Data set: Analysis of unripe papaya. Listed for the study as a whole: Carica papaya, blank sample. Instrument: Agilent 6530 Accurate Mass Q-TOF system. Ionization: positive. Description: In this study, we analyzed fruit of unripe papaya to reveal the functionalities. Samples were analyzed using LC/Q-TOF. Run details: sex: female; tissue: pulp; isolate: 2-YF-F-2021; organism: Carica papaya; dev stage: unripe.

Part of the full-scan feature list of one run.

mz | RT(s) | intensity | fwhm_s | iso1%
392.289 | 2108 | 1.6e3 | 5 | 37
427.313 | 2108 | 1.6e3 | 1 | -
306.300 | 2108 | 1.7e3 | 3 | -
452.327 | 2108 | 1.7e3 | 3 | -
172.099 | 2108 | 2.3e3 | 6 | -
477.364 | 2109 | 1.8e3 | 17 | -
760.223 | 2109 | 1.6e3 | 3 | -
452.325 | 2110 | 1.7e3 | 5 | -
392.286 | 2110 | 1.7e3 | 13 | -
261.110 | 2110 | 1.6e3 | 6 | -
441.306 | 2111 | 2.2e3 | 6 | -
902.573 | 2111 | 1.6e3 | 8 | -
112.086 | 2112 | 1.7e3 | 55 | -
427.373 | 2113 | 1.9e3 | 7 | -
511.515 | 2113 | 2.7e3 | 3 | 44
350.323 | 2113 | 1.8e3 | 19 | -
258.268 | 2114 | 2.8e3 | 6 | -
239.127 | 2114 | 5.2e3 | 33 | -
205.085 | 2114 | 1.4e3 | 23 | -
228.195 | 2115 | 2.6e3 | 38 | -
441.299 | 2115 | 2.3e3 | 2 | -
452.332 | 2115 | 1.6e3 | 2 | -
546.483 | 2115 | 2.9e3 | 7 | 39
405.298 | 2115 | 2.7e3 | 12 | -
359.044 | 2117 | 1.6e3 | 11 | 33
903.574 | 2117 | 1.6e3 | 9 | -
419.473 | 2118 | 1.8e3 | 4 | -
438.374 | 2118 | 1.5e3 | 14 | -
452.325 | 2118 | 1.9e3 | 4 | -
777.576 | 2118 | 1.5e3 | 35 | -
619.456 | 2118 | 1.4e3 | 2 | -
59.060 | 2118 | 3.2e3 | 10 | -
101.072 | 2118 | 1.8e3 | 3 | -
101.070 | 2119 | 2.2e3 | 6 | -
776.574 | 2119 | 2.4e3 | 26 | -
443.287 | 2119 | 2.2e3 | 3 | 29
442.270 | 2119 | 2.0e3 | 5 | -
499.305 | 2119 | 2.1e3 | 4 | -
233.116 | 2119 | 1.5e3 | 6 | -
296.126 | 2120 | 2.5e3 | 6 | -
401.237 | 2120 | 1.9e3 | 3 | -
471.326 | 2120 | 1.4e3 | 4 | -
498.294 | 2120 | 5.3e3 | 6 | 33
394.349 | 2120 | 1.5e3 | 16 | -
442.275 | 2121 | 2.1e3 | 1 | -
450.351 | 2121 | 1.4e3 | 1 | 48
421.321 | 2121 | 2.4e3 | 2 | -
427.373 | 2122 | 1.6e3 | 4 | -
405.290 | 2122 | 2.4e3 | 5 | -
760.215 | 2125 | 2.1e3 | 34 | -
403.234 | 2125 | 1.8e3 | 2 | -
539.160 | 2125 | 1.6e3 | 30 | -
449.331 | 2125 | 1.6e3 | 9 | -
903.572 | 2125 | 1.5e3 | 24 | -
441.302 | 2126 | 2.0e3 | 6 | -
759.217 | 2126 | 2.7e3 | 35 | -
172.097 | 2126 | 2.3e3 | 14 | -
452.320 | 2126 | 1.9e3 | 8 | -
405.296 | 2126 | 1.8e3 | 6 | -
450.354 | 2126 | 2.3e3 | 14 | -
130.050 | 2126 | 1.7e3 | 18 | -
427.364 | 2127 | 2.0e3 | 5 | -
538.160 | 2127 | 4.0e3 | 34 | -
642.436 | 2127 | 1.5e3 | 4 | -
902.569 | 2127 | 3.0e3 | 28 | -
628.376 | 2128 | 1.6e3 | 9 | -
758.217 | 2128 | 3.2e3 | 44 | -
230.246 | 2128 | 1.4e3 | 20 | -
172.098 | 2129 | 2.2e3 | 6 | -
373.060 | 2130 | 1.5e3 | 25 | -
427.370 | 2130 | 2.5e3 | 5 | -
477.362 | 2130 | 2.3e3 | 13 | -
642.433 | 2130 | 1.4e3 | 9 | -
268.261 | 2130 | 1.8e3 | 3 | -
117.090 | 2130 | 1.5e3 | 4 | -
341.392 | 2131 | 1.5e3 | 3 | -
321.204 | 2131 | 3.8e3 | 5 | 23
371.431 | 2133 | 2.1e3 | 6 | -
311.162 | 2134 | 3.2e3 | 5 | 30
291.193 | 2134 | 3.4e3 | 2 | -
452.319 | 2134 | 1.4e3 | 2 | -
668.608 | 2135 | 2.2e3 | 2 | -
441.310 | 2135 | 1.6e3 | 4 | -
419.471 | 2135 | 2.4e3 | 2 | -
427.367 | 2135 | 1.8e3 | 1 | 37
172.095 | 2135 | 1.5e3 | 3 | -
182.188 | 2136 | 1.4e3 | 6 | -
600.439 | 2136 | 1.4e3 | 2 | -
668.613 | 2136 | 2.3e3 | 21 | -
456.284 | 2137 | 1.7e3 | 3 | -
346.977 | 2137 | 1.8e3 | 4 | -
292.197 | 2137 | 1.7e3 | 4 | -
522.593 | 2137 | 1.8e3 | 20 | -
403.233 | 2138 | 1.6e3 | 6 | -
441.299 | 2139 | 1.5e3 | 2 | -
452.330 | 2140 | 1.8e3 | 4 | -
200.163 | 2140 | 1.5e3 | 5 | -
205.085 | 2140 | 1.4e3 | 6 | -
488.391 | 2140 | 3.4e3 | 12 | 33
392.286 | 2140 | 2.1e3 | 14 | -
172.095 | 2140 | 1.7e3 | 3 | -
427.374 | 2140 | 2.4e3 | 12 | -
279.158 | 2141 | 3.4e3 | 8 | -
369.578 | 2142 | 1.8e3 | 2 | -
686.567 | 2143 | 1.5e3 | 4 | -
392.287 | 2143 | 2.1e3 | 5 | 23
727.597 | 2143 | 2.1e3 | 6 | -
403.229 | 2143 | 1.5e3 | 3 | -
452.321 | 2143 | 1.5e3 | 3 | -
331.282 | 2144 | 3.8e3 | 6 | 26
776.574 | 2144 | 2.7e3 | 12 | -
698.572 | 2144 | 1.5e3 | 3 | -
155.108 | 2144 | 1.4e3 | 4 | -
313.270 | 2144 | 1.9e3 | 5 | -
932.624 | 2145 | 2.8e3 | 6 | 58
114.091 | 2145 | 1.5e3 | 6 | -
777.575 | 2145 | 1.4e3 | 9 | -
628.374 | 2145 | 2.0e3 | 10 | -
565.557 | 2146 | 3.4e3 | 3 | -
304.298 | 2146 | 1.4e3 | 2 | -
292.198 | 2146 | 3.7e3 | 10 | -
247.243 | 2146 | 1.9e3 | 1 | -
341.398 | 2146 | 1.4e3 | 3 | -
184.170 | 2146 | 1.5e3 | 3 | -
161.059 | 2147 | 5.1e3 | 8 | -
370.428 | 2147 | 4.2e3 | 9 | -
247.238 | 2147 | 1.8e3 | 3 | -
155.112 | 2147 | 1.6e3 | 2 | -
902.569 | 2147 | 1.5e3 | 6 | -
180.073 | 2148 | 2.3e3 | 10 | -
668.612 | 2148 | 1.5e3 | 6 | -
537.162 | 2149 | 1.8e3 | 6 | -
405.301 | 2149 | 1.4e3 | 2 | -
776.567 | 2149 | 1.6e3 | 2 | -
933.625 | 2149 | 1.4e3 | 15 | -
441.304 | 2150 | 1.4e3 | 2 | -
279.157 | 2150 | 3.8e3 | 23 | -
275.163 | 2150 | 1.6e3 | 4 | -
312.359 | 2151 | 1.8e3 | 43 | -
427.371 | 2151 | 2.6e3 | 5 | 39
441.300 | 2152 | 1.6e3 | 2 | -
399.234 | 2152 | 3.9e3 | 24 | -
628.375 | 2153 | 2.5e3 | 32 | -
281.245 | 2153 | 1.5e3 | 5 | -
338.266 | 2154 | 2.3e3 | 5 | -
441.307 | 2154 | 1.9e3 | 3 | -
477.364 | 2154 | 2.3e3 | 15 | -
279.212 | 2154 | 1.4e3 | 2 | -
244.187 | 2154 | 1.5e3 | 6 | -
278.209 | 2155 | 2.8e3 | 6 | -
774.562 | 2155 | 2.1e3 | 11 | 55
444.390 | 2155 | 1.5e3 | 2 | -
392.286 | 2155 | 2.3e3 | 9 | -
628.495 | 2155 | 1.6e3 | 5 | -
441.302 | 2155 | 1.6e3 | 2 | -
698.581 | 2156 | 2.0e3 | 13 | 49
427.373 | 2157 | 3.0e3 | 13 | 31
172.096 | 2157 | 2.2e3 | 9 | -
392.288 | 2157 | 2.1e3 | 3 | -
130.050 | 2157 | 1.7e3 | 13 | -
444.396 | 2157 | 1.4e3 | 4 | -
600.442 | 2157 | 1.5e3 | 3 | 56
604.445 | 2158 | 1.5e3 | 14 | -
327.252 | 2158 | 2.6e3 | 3 | -
293.174 | 2158 | 1.5e3 | 4 | -
405.296 | 2158 | 1.4e3 | 12 | -
226.179 | 2159 | 1.6e3 | 12 | -
127.146 | 2159 | 2.0e3 | 19 | -
230.245 | 2159 | 1.5e3 | 22 | -
516.422 | 2159 | 1.4e3 | 11 | -
441.307 | 2159 | 1.8e3 | 4 | -
449.330 | 2159 | 1.4e3 | 9 | -
450.354 | 2159 | 1.9e3 | 13 | -
958.640 | 2160 | 4.9e3 | 18 | -
317.266 | 2160 | 1.6e3 | 8 | -
619.462 | 2160 | 1.4e3 | 10 | -
963.595 | 2161 | 2.4e3 | 18 | -
496.419 | 2161 | 1.4e3 | 4 | -
392.286 | 2161 | 1.9e3 | 16 | -
115.085 | 2161 | 1.6e3 | 12 | -
275.164 | 2161 | 1.9e3 | 15 | -
403.229 | 2161 | 1.6e3 | 4 | -
563.545 | 2161 | 1.8e3 | 8 | -
421.319 | 2162 | 4.5e3 | 48 | -
959.642 | 2162 | 3.1e3 | 17 | 35
172.094 | 2162 | 1.6e3 | 1 | -
284.283 | 2162 | 2.0e3 | 2 | -
172.130 | 2163 | 2.6e3 | 10 | -
163.130 | 2163 | 2.4e3 | 18 | -
103.954 | 2163 | 1.5e3 | 3 | -
516.424 | 2164 | 1.4e3 | 4 | -
682.826 | 2165 | 1.5e3 | 3 | -
405.292 | 2165 | 1.4e3 | 3 | -
284.284 | 2165 | 1.7e3 | 2 | -
271.280 | 2166 | 3.2e3 | 6 | -
368.570 | 2166 | 1.8e3 | 3 | -
430.374 | 2166 | 2.2e3 | 19 | -
761.216 | 2166 | 1.6e3 | 12 | -
490.397 | 2167 | 3.9e3 | 27 | -
452.387 | 2167 | 2.9e3 | 6 | -
